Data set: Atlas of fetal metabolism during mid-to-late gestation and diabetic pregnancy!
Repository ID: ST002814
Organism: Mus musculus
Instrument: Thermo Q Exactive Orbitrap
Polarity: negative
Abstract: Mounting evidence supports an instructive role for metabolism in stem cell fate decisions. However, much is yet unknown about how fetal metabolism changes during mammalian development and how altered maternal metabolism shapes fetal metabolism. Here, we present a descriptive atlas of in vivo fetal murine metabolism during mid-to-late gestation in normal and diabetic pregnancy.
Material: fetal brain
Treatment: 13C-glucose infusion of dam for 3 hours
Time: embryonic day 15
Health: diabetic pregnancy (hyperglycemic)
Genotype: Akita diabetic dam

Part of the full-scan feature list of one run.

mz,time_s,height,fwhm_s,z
396.0227,1433,4.1e4,143,-
182.9826,1436,1.2e4,40,-
94.9819,1436,1.1e4,47,-
258.9191,1440,9.2e4,211,-
182.9968,1440,2.5e4,89,-
374.0411,1440,1.6e4,105,-
135.0278,1440,1.1e4,204,-
139.9360,1443,4.6e4,122,-
380.9027,1443,2.1e4,155,-
138.9419,1443,1.2e4,101,-
136.9403,1447,1.3e4,115,-
288.1195,1447,1.2e4,65,-
182.9735,1451,2.5e4,40,-
167.0516,1451,1.9e4,102,-
166.0382,1451,1.1e4,18,-
279.2308,1451,1.0e4,190,-
121.0275,1454,2.0e5,154,-
182.9791,1454,3.0e4,32,-
379.9061,1454,1.3e4,133,-
278.9264,1454,1.0e4,158,-
440.8690,1458,1.3e4,119,-
242.2187,1458,9.7e3,50,-
257.2376,1465,1.1e4,221,-
182.9895,1469,7.6e4,87,-
182.9372,1469,6.6e4,15,-
184.9879,1469,2.6e4,25,-
166.0308,1469,1.7e4,22,-
200.9491,1469,9.9e3,143,-
302.9257,1476,1.8e4,129,-
182.9865,1479,8.8e4,57,-
182.9344,1479,8.7e4,32,-
242.9593,1479,2.6e4,154,-
223.0264,1479,1.2e4,124,-
94.9911,1483,4.6e4,14,-
402.8843,1483,9.7e3,140,-
110.0592,1483,9.4e3,133,-
182.9483,1487,1.8e4,90,-
259.9188,1487,1.8e4,197,-
184.9304,1490,2.5e4,44,-
182.9940,1490,2.3e4,142,-
163.9854,1490,1.8e4,224,-
182.9540,1494,6.9e4,140,-
241.9630,1494,1.4e4,148,-
301.9293,1494,1.2e4,122,-
99.0062,1494,1.1e4,75,-
186.0748,1494,9.9e3,153,-
201.1110,1494,9.8e3,22,-
156.0103,1497,1.1e4,150,-
300.9084,1497,1.1e4,158,-
184.9503,1501,2.2e4,82,-
77.0127,1501,1.5e4,137,-
182.9371,1504,7.2e4,25,-
166.0305,1504,2.0e4,22,-
94.9693,1504,1.2e4,32,-
166.0640,1508,2.0e4,348,-
172.0594,1508,1.1e4,101,-
185.0258,1512,1.3e4,50,-
109.0024,1512,1.0e4,25,-
183.0275,1516,3.9e4,43,-
184.9314,1516,2.9e4,100,-
182.8952,1516,2.8e4,29,-
194.9039,1516,1.0e4,54,-
94.9911,1519,3.2e4,85,-
182.9731,1519,2.9e4,29,-
182.9781,1519,1.9e4,25,-
154.0488,1519,1.0e4,128,-
182.9449,1523,2.5e4,33,-
79.9551,1530,2.8e4,188,-
196.0956,1530,9.4e3,260,-
258.1116,1533,1.0e4,142,-
241.1426,1540,1.0e4,200,-
167.0516,1544,2.2e4,90,-
182.9781,1547,3.1e4,21,-
140.0097,1551,1.1e4,78,-
248.5797,1555,1.3e4,168,-
111.0432,1555,1.0e4,150,-
182.9730,1572,2.7e4,35,-
167.0516,1572,1.9e4,32,-
166.0750,1576,2.5e4,46,-
182.9437,1576,2.3e4,43,-
184.9499,1579,2.2e4,28,-
182.9454,1586,2.5e4,18,-
166.0373,1586,9.8e3,18,-
184.9884,1597,2.4e4,32,-
166.0306,1597,2.3e4,21,-
167.0516,1600,1.9e4,25,-
182.9789,1611,3.4e4,24,-
167.0516,1611,2.0e4,45,-
184.9764,1611,1.0e4,18,-
182.8959,1614,2.2e4,24,-
408.1663,1642,9.4e3,94,-
182.9802,1646,2.9e4,24,-
182.9451,1649,2.6e4,24,-
184.9498,1656,2.1e4,17,-
166.0639,1659,1.9e4,21,-
